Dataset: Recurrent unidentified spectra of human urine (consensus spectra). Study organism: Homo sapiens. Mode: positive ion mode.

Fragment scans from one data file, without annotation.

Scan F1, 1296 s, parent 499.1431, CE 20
pic 499.1430 / 100
pic 305.0700 / 10
pic 323.0805 / 10
pic 178.2272 / 4
pic 323.2554 / 2
pic 383.1731 / 1
pic 287.0587 / 1
pic 419.2535 / 1
pic 341.1626 / 1
pic 457.4516 / 1
pic 323.1862 / 1
pic 231.7536 / 1
pic 261.0799 / 1
pic 115.0752 / 1
pic 339.7108 / 1
pic 261.8580 / 1
pic 468.1212 / 1
pic 152.9697 / 1
pic 410.9191 / 1
pic 281.2955 / 1
pic 155.2031 / 1
pic 348.3112 / 1
pic 305.1595 / 1
pic 90.9106 / 1
pic 427.9506 / 1
pic 175.0327 / 1
pic 353.0798 / 1

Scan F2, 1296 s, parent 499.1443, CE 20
pic 499.1439 / 100
pic 305.0706 / 14
pic 323.0804 / 9
pic 435.9875 / 3
pic 261.0800 / 3
pic 473.1643 / 3
pic 188.7841 / 2
pic 54.9893 / 2
pic 431.9822 / 2
pic 218.8366 / 2
pic 60.0185 / 2
pic 390.2809 / 2
pic 359.9799 / 1
pic 86.9121 / 1
pic 74.9523 / 1
pic 101.8532 / 1
pic 234.0168 / 1
pic 345.9956 / 1

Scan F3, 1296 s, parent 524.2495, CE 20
pic 331.1903 / 100
pic 461.2173 / 63
pic 285.1850 / 57
pic 229.1245 / 6
pic 486.8492 / 6
pic 114.0920 / 6
pic 422.7011 / 6
pic 390.8787 / 5
pic 153.9533 / 5
pic 216.0338 / 5
pic 108.9708 / 5
pic 133.8716 / 5
pic 75.0840 / 5
pic 190.7831 / 5
pic 89.0599 / 4
pic 279.8348 / 4
pic 77.9771 / 4
pic 53.0038 / 4
pic 142.0517 / 3
pic 62.0618 / 3

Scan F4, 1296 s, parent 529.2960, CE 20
pic 353.2005 / 100
pic 506.2800 / 98
pic 488.2700 / 19
pic 371.2105 / 13
pic 394.2270 / 5
pic 488.2328 / 4
pic 506.0661 / 4
pic 298.1822 / 3
pic 335.1533 / 3
pic 526.1288 / 3
pic 321.1166 / 3
pic 154.0351 / 3
pic 399.9747 / 3
pic 301.0717 / 3
pic 414.4799 / 3
pic 470.2651 / 3
pic 328.8254 / 3
pic 341.1653 / 3
pic 313.6713 / 3
pic 489.5339 / 3
pic 409.1667 / 3
pic 70.9206 / 2
pic 297.9153 / 2
pic 104.9280 / 2

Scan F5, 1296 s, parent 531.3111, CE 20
pic 531.3098 / 100
pic 309.2062 / 10
pic 95.9341 / 4
pic 310.0498 / 4
pic 319.1337 / 4
pic 123.0167 / 3
pic 115.0420 / 3
pic 316.7431 / 3
pic 168.1819 / 2
pic 276.0891 / 2
pic 140.1091 / 2
pic 70.0509 / 2

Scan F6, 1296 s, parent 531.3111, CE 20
pic 531.3107 / 100
pic 309.2066 / 9
pic 164.0375 / 2
pic 354.2640 / 2
pic 122.0272 / 1
pic 338.9614 / 1
pic 372.7479 / 1
pic 187.1012 / 1
pic 500.9581 / 1
pic 98.9944 / 1
pic 240.0439 / 1
pic 470.6926 / 1
pic 127.0317 / 1
pic 337.1694 / 1
pic 332.8965 / 1
pic 113.9184 / 1
pic 251.0053 / 1
pic 143.9521 / 1
pic 110.0098 / 1

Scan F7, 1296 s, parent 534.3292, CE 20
pic 534.3276 / 100
pic 133.0855 / 5
pic 299.2218 / 4
pic 85.0284 / 4
pic 510.0878 / 3
pic 295.8562 / 3
pic 251.8999 / 3
pic 290.7673 / 3
pic 160.8232 / 3
pic 451.9176 / 3
pic 376.2107 / 3
pic 259.0995 / 3
pic 69.0180 / 3
pic 491.3701 / 3
pic 89.0600 / 3
pic 401.0199 / 3
pic 224.9023 / 3

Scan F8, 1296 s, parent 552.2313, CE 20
pic 529.2154 / 100
pic 511.2047 / 33
pic 359.1870 / 15
pic 493.1937 / 14
pic 552.2304 / 13
pic 547.2252 / 8
pic 178.2278 / 4
pic 548.6016 / 2
pic 259.7349 / 2
pic 347.7325 / 2
pic 177.1119 / 2
pic 224.8895 / 2
pic 302.3028 / 2
pic 531.2053 / 2
pic 219.9669 / 2
pic 403.7063 / 2

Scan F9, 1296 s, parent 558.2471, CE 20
pic 142.9386 / 100
pic 438.2976 / 61
pic 558.2430 / 9
pic 178.2271 / 8
pic 133.0860 / 6
pic 348.3963 / 5
pic 414.4872 / 5
pic 470.0265 / 5
pic 74.9498 / 5
pic 62.0871 / 5
pic 537.1989 / 5
pic 334.8285 / 5
pic 123.0013 / 4
pic 379.3724 / 3
pic 308.7991 / 3
pic 92.1170 / 3
pic 69.9736 / 3
pic 63.9551 / 3

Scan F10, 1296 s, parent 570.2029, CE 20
pic 413.1986 / 100
pic 529.1760 / 35
pic 431.2094 / 25
pic 529.2155 / 19
pic 511.2046 / 12
pic 411.1811 / 8
pic 547.1863 / 7
pic 511.1652 / 6
pic 454.2247 / 6
pic 493.1942 / 5
pic 449.2198 / 3
pic 552.2361 / 2

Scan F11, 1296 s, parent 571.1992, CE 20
pic 414.1981 / 100
pic 530.1760 / 75
pic 529.2140 / 23
pic 512.1662 / 20
pic 432.2107 / 17
pic 511.2049 / 16
pic 548.1892 / 11
pic 571.1983 / 6
pic 89.0600 / 6
pic 512.2063 / 5
pic 493.1957 / 5
pic 412.1899 / 5
pic 112.8730 / 5
pic 227.8395 / 5
pic 330.9081 / 5
pic 173.9732 / 5
pic 449.9967 / 5
pic 458.8959 / 5
pic 267.9239 / 5
pic 85.9709 / 5
pic 477.5754 / 4
pic 95.0616 / 4
pic 369.2693 / 3
pic 441.0565 / 3
pic 102.9982 / 3
pic 169.8818 / 3
pic 94.0774 / 3
pic 193.1147 / 3

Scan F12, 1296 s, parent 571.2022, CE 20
pic 414.1979 / 100
pic 530.1757 / 86
pic 512.1655 / 30
pic 529.2145 / 23
pic 432.2108 / 18
pic 511.2059 / 12
pic 548.1879 / 11
pic 530.2216 / 6
pic 413.1962 / 5
pic 89.0600 / 5
pic 374.2965 / 5
pic 412.1825 / 5
pic 249.9382 / 5
pic 136.0182 / 4
pic 531.3966 / 4
pic 64.0429 / 4
pic 199.2420 / 4
pic 64.0606 / 4
pic 77.9372 / 4
pic 180.1020 / 4
pic 53.0825 / 3

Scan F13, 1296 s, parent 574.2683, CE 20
pic 491.2322 / 100
pic 569.2635 / 53
pic 551.2539 / 40
pic 463.2358 / 36
pic 533.2424 / 26
pic 232.9968 / 20
pic 214.9865 / 10
pic 473.2212 / 8
pic 445.2256 / 7
pic 186.9913 / 6
pic 515.2384 / 6
pic 156.1529 / 6
pic 477.2527 / 6
pic 119.8633 / 6
pic 509.2417 / 5
pic 60.0237 / 5
pic 305.2157 / 5
pic 68.9876 / 5
pic 172.9584 / 5
pic 523.3068 / 5
pic 447.2444 / 5
pic 377.1700 / 5
pic 488.5696 / 5
pic 475.2408 / 5
pic 478.9778 / 5
pic 70.8779 / 5
pic 355.2223 / 5
pic 190.8370 / 5

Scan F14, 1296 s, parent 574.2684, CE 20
pic 491.2318 / 100
pic 569.2637 / 56
pic 551.2539 / 48
pic 463.2367 / 38
pic 533.2416 / 34
pic 533.1848 / 17
pic 473.2209 / 16
pic 232.9968 / 15
pic 214.9862 / 12
pic 417.1928 / 12
pic 551.1968 / 10
pic 435.2424 / 8
pic 509.2399 / 7
pic 486.2536 / 7
pic 435.2040 / 7
pic 515.2333 / 7
pic 186.9913 / 7
pic 477.2525 / 6
pic 445.2283 / 6
pic 415.1945 / 6
pic 230.2586 / 5
pic 471.2425 / 5
pic 574.2676 / 5
pic 205.0023 / 5
pic 447.2407 / 5
pic 436.6521 / 5
pic 50.9718 / 5
pic 514.2492 / 5

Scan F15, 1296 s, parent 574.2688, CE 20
pic 491.2319 / 100
pic 569.2629 / 53
pic 463.2366 / 37
pic 551.2532 / 33
pic 533.2402 / 31
pic 533.1884 / 29
pic 551.1968 / 19
pic 417.1925 / 14
pic 214.9865 / 13
pic 473.2216 / 13
pic 232.9965 / 11
pic 415.1956 / 10
pic 509.2394 / 9
pic 445.2279 / 8
pic 477.2528 / 7
pic 514.2488 / 7
pic 505.2487 / 6
pic 447.2463 / 6
pic 337.2551 / 6
pic 129.9207 / 5
pic 220.0091 / 5
pic 177.0322 / 5
pic 505.8483 / 5
pic 114.1302 / 5
pic 136.8969 / 5
pic 392.6702 / 4
pic 81.8759 / 4
pic 237.0086 / 3

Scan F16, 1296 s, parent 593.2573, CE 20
pic 552.2310 / 100
pic 570.2418 / 26
pic 454.2641 / 19
pic 472.2739 / 16
pic 178.2270 / 12
pic 593.2585 / 5
pic 417.2891 / 3
pic 312.2024 / 3
pic 133.0860 / 3
pic 89.0596 / 3
pic 355.0701 / 3
pic 495.2186 / 3
pic 220.9339 / 3
pic 431.0833 / 3
pic 266.7540 / 3
pic 61.0631 / 3
pic 457.5238 / 3
pic 65.9005 / 3
pic 482.3380 / 3
pic 267.3203 / 3
pic 59.9460 / 3
pic 444.3940 / 2

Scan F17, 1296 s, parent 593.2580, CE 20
pic 552.2311 / 100
pic 570.2418 / 27
pic 454.2618 / 18
pic 472.2754 / 17
pic 89.0598 / 7
pic 76.1031 / 5
pic 133.0860 / 5
pic 461.4923 / 4
pic 314.0821 / 4
pic 323.1649 / 4
pic 364.1762 / 4
pic 427.2085 / 4
pic 301.1747 / 4
pic 355.0709 / 4
pic 364.2024 / 4
pic 346.8577 / 4
pic 409.1922 / 4
pic 226.7866 / 4
pic 88.1112 / 4
pic 458.9369 / 4
pic 473.5230 / 4
pic 177.1127 / 4
pic 93.0918 / 2
pic 130.0944 / 2
pic 532.3539 / 2

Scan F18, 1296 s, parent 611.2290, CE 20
pic 472.2359 / 100
pic 552.2297 / 9
pic 356.0706 / 7
pic 570.2032 / 6
pic 89.0597 / 5
pic 454.2640 / 5
pic 490.2485 / 4
pic 355.0703 / 4
pic 381.1230 / 3
pic 578.8148 / 3
pic 177.1116 / 3
pic 319.2883 / 3
pic 252.0325 / 3
pic 473.1896 / 3
pic 250.8263 / 3
pic 425.9698 / 3
pic 224.8658 / 3
pic 157.0701 / 2
pic 349.0351 / 2

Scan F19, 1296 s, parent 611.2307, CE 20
pic 472.2362 / 100
pic 355.0699 / 9
pic 552.2313 / 9
pic 356.0714 / 9
pic 570.2005 / 5
pic 89.0598 / 5
pic 490.2467 / 5
pic 588.2173 / 5
pic 212.2279 / 5
pic 78.0987 / 5
pic 133.0856 / 4
pic 396.9221 / 4
pic 252.0448 / 4
pic 314.3928 / 4
pic 242.0449 / 2
pic 220.1757 / 2

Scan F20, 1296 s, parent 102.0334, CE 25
pic 61.0399 / 100
pic 56.9652 / 6
pic 79.0179 / 3

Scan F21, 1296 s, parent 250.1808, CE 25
pic 58.0654 / 100
pic 226.9290 / 40
pic 227.9258 / 18
pic 211.9980 / 16
pic 224.9277 / 11
pic 198.9331 / 10
pic 227.0595 / 9
pic 229.8920 / 8
pic 227.0956 / 8
pic 208.9558 / 7
pic 211.8819 / 7
pic 226.9684 / 7
pic 227.0775 / 7
pic 194.1265 / 7
pic 208.9441 / 6
pic 199.9229 / 6
pic 204.1020 / 6
pic 245.9282 / 5
pic 84.9598 / 5
pic 177.9775 / 4
pic 159.0419 / 4
pic 153.9057 / 4
pic 216.0976 / 4
pic 164.8972 / 4
pic 121.0647 / 4

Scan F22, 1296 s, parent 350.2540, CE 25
pic 171.1192 / 100
pic 133.1035 / 20
pic 143.0879 / 19
pic 135.0828 / 7
pic 115.0927 / 7
pic 218.1565 / 6
pic 56.0485 / 5
pic 172.1235 / 5
pic 174.0543 / 5
pic 350.2550 / 4
pic 156.1195 / 4
pic 109.0306 / 2
pic 144.1196 / 2

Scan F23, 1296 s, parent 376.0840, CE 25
pic 286.0263 / 100
pic 353.0679 / 70
pic 318.0526 / 42
pic 185.0960 / 34
pic 335.0573 / 25
pic 335.1894 / 13
pic 353.1998 / 11
pic 307.0630 / 9
pic 376.0865 / 7
pic 295.1219 / 6
pic 353.1083 / 6
pic 248.0920 / 4
pic 309.0765 / 4
pic 83.0854 / 3
pic 186.0998 / 3
pic 55.0543 / 3
pic 318.0314 / 3
pic 268.0522 / 3
pic 276.0874 / 2
pic 161.1322 / 2
pic 178.2278 / 2
pic 168.1508 / 2

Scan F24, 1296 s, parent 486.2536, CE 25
pic 486.2538 / 100
pic 439.8446 / 6
pic 80.9481 / 4
pic 153.1263 / 4
pic 273.9406 / 4
pic 277.9929 / 4
pic 69.0258 / 4
pic 325.2061 / 3
pic 344.7829 / 3
pic 194.8068 / 2
pic 63.9712 / 2
pic 351.2308 / 2
pic 126.0072 / 2
pic 162.1115 / 2

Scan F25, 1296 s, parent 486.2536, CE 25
pic 486.2540 / 100
pic 257.2260 / 7
pic 439.8443 / 6
pic 440.8435 / 3
pic 310.1764 / 3
pic 106.1177 / 3
pic 442.2658 / 3
pic 119.1032 / 3
pic 194.9829 / 3
pic 460.2736 / 3
pic 89.0398 / 3
pic 183.2285 / 3
pic 280.2908 / 3
pic 425.1603 / 3
pic 268.9748 / 3
pic 193.1638 / 2
pic 141.0189 / 2
pic 88.9326 / 2
pic 191.1056 / 2
pic 151.0897 / 2

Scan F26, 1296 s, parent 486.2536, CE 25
pic 486.2540 / 100
pic 178.2258 / 6
pic 257.2264 / 4
pic 439.8425 / 4
pic 460.2754 / 2
pic 310.1780 / 2
pic 328.1870 / 2
pic 463.2379 / 2
pic 352.1877 / 2
pic 53.0538 / 2
pic 139.8587 / 2
pic 278.9174 / 2
pic 427.7655 / 2
pic 253.8271 / 2
pic 442.2637 / 2
pic 124.9280 / 2
pic 452.0872 / 2
pic 102.0423 / 1
pic 326.1138 / 1
pic 72.0126 / 1

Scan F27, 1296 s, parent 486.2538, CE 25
pic 486.2539 / 100
pic 439.8438 / 2
pic 460.2755 / 2
pic 442.2609 / 2
pic 458.4294 / 2
pic 139.9132 / 2
pic 468.2408 / 2
pic 478.2846 / 1
pic 245.2263 / 1
pic 473.8790 / 1
pic 362.2735 / 1
pic 129.1419 / 1
pic 211.8549 / 1
pic 117.9301 / 1
pic 421.8377 / 1
pic 208.0910 / 1
pic 298.2260 / 1
pic 202.0722 / 1
pic 305.6846 / 1
pic 448.4425 / 1

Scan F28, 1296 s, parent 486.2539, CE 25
pic 486.2532 / 100
pic 178.2258 / 13
pic 439.8441 / 8
pic 468.2437 / 6
pic 310.1787 / 6
pic 442.2656 / 5
pic 304.3371 / 4
pic 460.2751 / 4
pic 273.2062 / 4
pic 76.9598 / 4
pic 478.3431 / 4
pic 132.0722 / 4
pic 55.0161 / 3

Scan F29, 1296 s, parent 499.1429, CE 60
pic 56.9649 / 100
pic 259.0640 / 63
pic 257.0483 / 37
pic 241.0535 / 30
pic 70.9806 / 18
pic 88.9909 / 18
pic 185.0960 / 17
pic 261.0792 / 15
pic 275.0589 / 11
pic 239.0383 / 10
pic 243.0692 / 8
pic 107.0014 / 8
pic 277.0736 / 7
pic 231.0696 / 7
pic 229.0535 / 6
pic 84.9596 / 5
pic 74.9754 / 5
pic 185.0090 / 5
pic 53.0240 / 5
pic 229.0350 / 5
pic 367.7224 / 5
pic 458.0121 / 4
pic 279.0905 / 4
pic 344.7897 / 4
pic 167.9306 / 4
pic 423.2308 / 4
pic 180.1148 / 4
pic 197.0416 / 3

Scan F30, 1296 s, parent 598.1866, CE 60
pic 270.1401 / 100
pic 284.1563 / 23
pic 256.1248 / 15
pic 242.1090 / 13
pic 282.1404 / 9
pic 344.1774 / 9
pic 342.1607 / 8
pic 255.1161 / 7
pic 201.0817 / 5
pic 254.1085 / 5
pic 80.9478 / 4
pic 241.1007 / 4
pic 268.1239 / 4
pic 328.1447 / 3
pic 477.4122 / 3
pic 508.7055 / 3
pic 351.9604 / 3
pic 193.1134 / 3
pic 386.1853 / 3
pic 490.1033 / 2
pic 595.1168 / 2
pic 95.8968 / 2
pic 434.2647 / 2

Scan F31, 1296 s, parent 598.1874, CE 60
pic 270.1402 / 100
pic 284.1557 / 27
pic 256.1245 / 10
pic 242.1086 / 8
pic 344.1767 / 8
pic 342.1615 / 6
pic 282.1400 / 5
pic 254.1087 / 5
pic 201.0820 / 4
pic 422.1543 / 3
pic 200.8922 / 3
pic 268.1246 / 3
pic 241.1008 / 3
pic 135.0908 / 3
pic 564.6293 / 2
pic 198.8963 / 2
pic 296.1575 / 2
pic 506.5275 / 2
pic 67.0705 / 2
pic 213.0822 / 2
pic 409.4229 / 2
pic 328.1457 / 2
pic 257.1325 / 2
pic 481.0779 / 2
pic 541.4586 / 2
pic 342.7068 / 2
pic 174.7997 / 2

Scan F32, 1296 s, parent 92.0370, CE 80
pic 59.9304 / 100
pic 58.9328 / 9
pic 56.9648 / 9
pic 61.9277 / 6
pic 52.0181 / 4
pic 60.9304 / 3
pic 76.8993 / 2
pic 58.9608 / 2
pic 55.0179 / 2

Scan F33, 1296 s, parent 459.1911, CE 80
pic 56.9650 / 100
pic 283.1582 / 9
pic 92.9859 / 7
pic 74.9753 / 7
pic 265.1476 / 5
pic 84.9597 / 5
pic 162.9912 / 4
pic 144.9808 / 3
pic 116.9860 / 3
pic 146.9966 / 3
pic 137.0272 / 3
pic 209.1212 / 3
pic 169.0535 / 2
pic 356.3658 / 2
pic 81.0699 / 2
pic 80.9551 / 2
pic 144.1329 / 2
pic 155.0381 / 2
pic 97.9910 / 2
pic 115.9782 / 2

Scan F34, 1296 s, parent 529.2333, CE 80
pic 56.9650 / 100
pic 199.0643 / 54
pic 146.9966 / 26
pic 185.0484 / 22
pic 128.9860 / 21
pic 213.0795 / 19
pic 223.0644 / 18
pic 217.0750 / 17
pic 241.0747 / 16
pic 171.0329 / 16
pic 319.1942 / 13
pic 110.9753 / 11
pic 335.1900 / 10
pic 181.0538 / 10
pic 115.9779 / 10
pic 115.0065 / 9
pic 173.0485 / 9
pic 197.0482 / 9
pic 195.0690 / 9
pic 203.0593 / 9
pic 97.9675 / 9
pic 187.0638 / 9
pic 189.0430 / 8
pic 155.0378 / 7
pic 317.1785 / 7
pic 201.0797 / 7
pic 141.0223 / 7
pic 178.2274 / 7

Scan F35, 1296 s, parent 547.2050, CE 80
pic 131.0001 / 100
pic 143.0002 / 55
pic 116.9845 / 55
pic 140.9846 / 48
pic 174.9896 / 36
pic 56.9647 / 20
pic 128.9843 / 19
pic 189.0051 / 15
pic 154.9998 / 15
pic 129.9921 / 15
pic 158.9951 / 12
pic 170.9944 / 12
pic 161.0105 / 11
pic 146.9950 / 10
pic 57.9348 / 10
pic 114.9688 / 9
pic 156.9790 / 9
pic 167.0358 / 9
pic 153.9923 / 8
pic 154.0157 / 7
pic 170.0725 / 7
pic 290.0125 / 6
pic 173.0107 / 6
pic 145.0160 / 6
pic 134.9949 / 6
pic 437.2503 / 6
pic 133.9867 / 6
pic 141.9918 / 6

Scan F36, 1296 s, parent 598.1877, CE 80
pic 270.1402 / 100
pic 254.1089 / 54
pic 242.1090 / 38
pic 256.1245 / 36
pic 255.1166 / 35
pic 241.1013 / 34
pic 284.1558 / 27
pic 268.1247 / 26
pic 201.0821 / 23
pic 186.0712 / 12
pic 240.0928 / 11
pic 282.1400 / 11
pic 214.1030 / 9
pic 342.1606 / 8
pic 215.0980 / 6
pic 227.0974 / 6
pic 227.0851 / 5
pic 253.1130 / 5
pic 239.0977 / 5
pic 200.0747 / 5
pic 122.0962 / 5
pic 269.1322 / 5
pic 185.0639 / 4
pic 226.0893 / 4
pic 213.0832 / 4
pic 84.9598 / 4
pic 214.0903 / 4
pic 199.0666 / 4

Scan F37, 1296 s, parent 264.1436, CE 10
pic 58.0653 / 100
pic 223.0641 / 53
pic 178.2268 / 37
pic 240.8703 / 31
pic 258.8808 / 26
pic 222.0188 / 19
pic 241.1104 / 14
pic 241.0161 / 12
pic 87.0236 / 11
pic 84.9610 / 10
pic 135.8396 / 10
pic 209.0202 / 10
pic 94.8851 / 10
pic 116.0290 / 7
pic 134.8821 / 6
pic 165.8992 / 6

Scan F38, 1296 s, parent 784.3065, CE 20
pic 361.0949 / 100
pic 421.1163 / 97
pic 161.1315 / 91
pic 365.1587 / 87
pic 402.1434 / 69
pic 403.1056 / 54
pic 393.1371 / 47
pic 477.1064 / 28
pic 366.1624 / 17
pic 384.1322 / 16
pic 162.1347 / 14
pic 329.1377 / 14
pic 301.1425 / 14
pic 285.1479 / 13
pic 201.1264 / 13
pic 283.1323 / 12
pic 347.1482 / 10
pic 439.1268 / 9
pic 229.1217 / 8
pic 363.1116 / 8
pic 114.0652 / 8
pic 267.1368 / 7
pic 203.1423 / 7
pic 379.1056 / 6
pic 314.1276 / 6
pic 359.1155 / 5
pic 273.1483 / 5
pic 463.1260 / 5

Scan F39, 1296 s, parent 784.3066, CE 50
pic 161.1316 / 100
pic 287.0947 / 28
pic 305.1054 / 27
pic 281.1052 / 22
pic 361.0950 / 17
pic 299.1160 / 13
pic 237.1154 / 11
pic 98.9744 / 10
pic 162.1350 / 10
pic 219.1046 / 10
pic 116.9850 / 9
pic 119.0845 / 9
pic 277.1101 / 6
pic 259.0992 / 5
pic 105.0688 / 5
pic 56.9636 / 4
pic 263.0953 / 4
pic 403.1063 / 3
pic 328.1218 / 3
pic 84.9586 / 3
pic 321.1008 / 3
pic 70.0640 / 3
pic 170.9955 / 3
pic 141.0170 / 3
pic 97.0273 / 2
pic 189.0063 / 2
pic 304.1221 / 2
pic 134.9956 / 2

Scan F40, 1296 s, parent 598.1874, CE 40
pic 270.1401 / 100
pic 422.1542 / 60
pic 284.1553 / 19
pic 282.1399 / 13
pic 344.1772 / 12
pic 256.1244 / 10
pic 362.1319 / 9
pic 598.1868 / 6
pic 269.1336 / 4
pic 179.2076 / 4
pic 222.0287 / 4
pic 278.3285 / 4
pic 97.0285 / 4
pic 78.0603 / 4
pic 452.0649 / 4
pic 409.3915 / 4
pic 343.1681 / 4
pic 96.9812 / 4
pic 400.0345 / 3
pic 316.8534 / 3
pic 112.0718 / 2
pic 55.0079 / 2
pic 285.8096 / 2
pic 108.8472 / 2
pic 107.1283 / 2

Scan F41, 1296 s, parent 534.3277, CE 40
pic 85.0286 / 100
pic 80.9477 / 12
pic 359.2160 / 9
pic 512.6846 / 5
pic 197.1907 / 5
pic 178.2253 / 5
pic 107.0117 / 5
pic 144.1542 / 5
pic 417.0176 / 5
pic 336.3675 / 5
pic 60.9565 / 5
pic 414.1603 / 5
pic 534.3286 / 5
pic 269.9054 / 5
pic 323.7050 / 4
pic 279.0866 / 4
pic 85.9326 / 4
pic 526.0759 / 4
pic 95.9017 / 4
pic 220.8566 / 3
pic 109.1012 / 3
pic 233.8618 / 3

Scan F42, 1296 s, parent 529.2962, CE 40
pic 353.2005 / 100
pic 470.2587 / 46
pic 259.0859 / 26
pic 452.2478 / 19
pic 371.2111 / 17
pic 335.1900 / 16
pic 488.2691 / 15
pic 506.2807 / 14
pic 241.0750 / 13
pic 319.1951 / 6
pic 337.2052 / 4
pic 426.2685 / 3
pic 394.2269 / 3
pic 277.0963 / 3
pic 444.2802 / 3
pic 282.1010 / 2
pic 511.2858 / 2

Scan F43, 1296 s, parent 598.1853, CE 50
pic 270.1401 / 100
pic 284.1558 / 30
pic 282.1403 / 15
pic 256.1251 / 14
pic 344.1774 / 9
pic 422.1554 / 8
pic 242.1087 / 7
pic 241.1008 / 6
pic 178.2245 / 5
pic 384.1701 / 5
pic 342.1602 / 4
pic 255.1160 / 4
pic 386.1868 / 4
pic 394.6956 / 4
pic 231.1623 / 4
pic 504.9645 / 3
pic 77.0890 / 3
pic 513.2288 / 3
pic 537.7732 / 3
pic 460.5599 / 3
pic 124.0064 / 3
pic 269.1356 / 3

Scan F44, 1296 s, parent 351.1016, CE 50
pic 56.9649 / 100
pic 259.0638 / 59
pic 241.0535 / 31
pic 257.0481 / 25
pic 261.0794 / 22
pic 88.9911 / 16
pic 70.9805 / 15
pic 277.0745 / 13
pic 239.0374 / 11
pic 243.0691 / 11
pic 231.0683 / 7
pic 107.0014 / 7
pic 275.0586 / 5
pic 74.9753 / 5
pic 282.0800 / 5
pic 229.0528 / 5
pic 81.0697 / 4
pic 279.0900 / 4
pic 107.0853 / 4
pic 95.0855 / 4
pic 121.1012 / 3
pic 300.0906 / 3
pic 93.0695 / 3
pic 92.9858 / 3
pic 155.0853 / 3
pic 79.0540 / 3
pic 211.0421 / 3
pic 97.9908 / 3

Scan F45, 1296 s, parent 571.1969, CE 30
pic 237.0324 / 100
pic 284.1026 / 87
pic 173.0704 / 84
pic 300.0975 / 72
pic 126.0907 / 50
pic 95.0485 / 45
pic 161.1318 / 44
pic 145.0754 / 36
pic 299.2365 / 29
pic 114.0656 / 25
pic 77.0378 / 24
pic 256.1077 / 23
pic 118.0644 / 22
pic 121.0389 / 21
pic 83.0849 / 19
pic 55.0534 / 19
pic 105.0439 / 18
pic 409.1876 / 14
pic 396.0788 / 13
pic 169.0059 / 12
pic 272.1028 / 12
pic 339.2683 / 12
pic 141.0174 / 11
pic 395.3126 / 11
pic 178.0493 / 10
pic 395.2768 / 9
pic 285.1082 / 9
pic 317.2476 / 9

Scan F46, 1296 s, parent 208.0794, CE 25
pic 208.0794 / 100
pic 84.9600 / 12
pic 116.9622 / 8
pic 134.9728 / 3
pic 102.9706 / 3
pic 166.0324 / 3
pic 125.9866 / 2
pic 193.0559 / 2
pic 143.9971 / 2
pic 192.0482 / 1
pic 120.9811 / 1
pic 206.0637 / 1
pic 115.9643 / 1
pic 157.9887 / 1
pic 184.9696 / 1

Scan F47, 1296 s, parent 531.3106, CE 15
pic 531.3102 / 100
pic 309.2062 / 2
pic 355.1881 / 1

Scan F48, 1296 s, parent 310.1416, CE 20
pic 310.1416 / 100
pic 85.0285 / 2
pic 305.0699 / 1
pic 251.1281 / 1
pic 287.0596 / 1

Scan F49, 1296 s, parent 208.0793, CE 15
pic 208.0793 / 100
pic 125.9865 / 8
pic 143.9971 / 6
pic 116.9622 / 5
pic 84.9600 / 4
pic 157.9887 / 4
pic 134.9727 / 2
pic 102.9705 / 1
pic 167.0130 / 1
pic 184.9900 / 1
pic 184.9695 / 1

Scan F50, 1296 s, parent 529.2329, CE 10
pic 529.2328 / 100
pic 506.2793 / 3
pic 353.2011 / 1
pic 488.2686 / 1

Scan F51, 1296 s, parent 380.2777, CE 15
pic 380.2775 / 100
pic 380.1745 / 1
